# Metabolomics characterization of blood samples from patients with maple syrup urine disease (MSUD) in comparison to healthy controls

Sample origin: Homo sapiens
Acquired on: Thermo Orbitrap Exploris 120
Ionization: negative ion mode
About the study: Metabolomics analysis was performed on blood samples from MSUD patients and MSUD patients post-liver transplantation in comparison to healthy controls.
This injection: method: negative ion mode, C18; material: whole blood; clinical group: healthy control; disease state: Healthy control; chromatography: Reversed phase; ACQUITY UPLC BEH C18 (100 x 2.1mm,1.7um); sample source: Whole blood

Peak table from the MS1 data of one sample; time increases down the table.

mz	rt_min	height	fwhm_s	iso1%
591.277	1.87	5.6e4	8	-
187.134	1.87	4.0e5	2	-
493.154	1.87	3.1e5	6	26
670.302	1.87	1.8e5	3	36
271.109	1.87	1.5e5	2	-
397.205	1.87	8.9e4	2	-
421.223	1.87	7.9e4	2	-
343.130	1.87	7.4e4	3	-
71.014	1.87	5.9e4	6	-
556.234	1.87	5.7e4	5	-
592.290	1.88	3.0e5	5	32
181.123	1.88	2.9e5	2	-
265.145	1.88	2.5e5	3	-
209.118	1.88	2.4e5	7	-
271.192	1.88	2.3e5	2	-
513.143	1.88	1.3e5	7	-
266.889	1.88	1.2e5	2	-
264.891	1.88	9.9e4	2	-
155.108	1.88	9.1e4	4	-
230.939	1.88	8.3e4	15	-
267.124	1.88	3.3e5	2	-
144.923	1.88	1.8e5	23	-
165.056	1.88	7.7e4	3	-
337.202	1.88	5.7e4	8	-
546.248	1.89	1.2e5	7	-
239.067	1.89	1.2e5	2	-
172.957	1.89	1.2e5	17	-
310.838	1.89	1.0e5	2	-
219.958	1.89	6.1e4	12	-
362.970	1.89	3.1e5	2	-
143.108	1.89	1.8e5	2	-
550.279	1.89	1.3e5	9	-
251.096	1.89	1.3e5	2	-
672.318	1.89	7.9e4	2	-
343.176	1.89	7.2e4	10	-
255.088	1.89	6.4e4	3	-
339.145	1.89	5.8e4	3	-
349.202	1.90	4.9e5	10	24
318.980	1.90	3.1e5	2	-
495.169	1.90	1.9e5	7	33
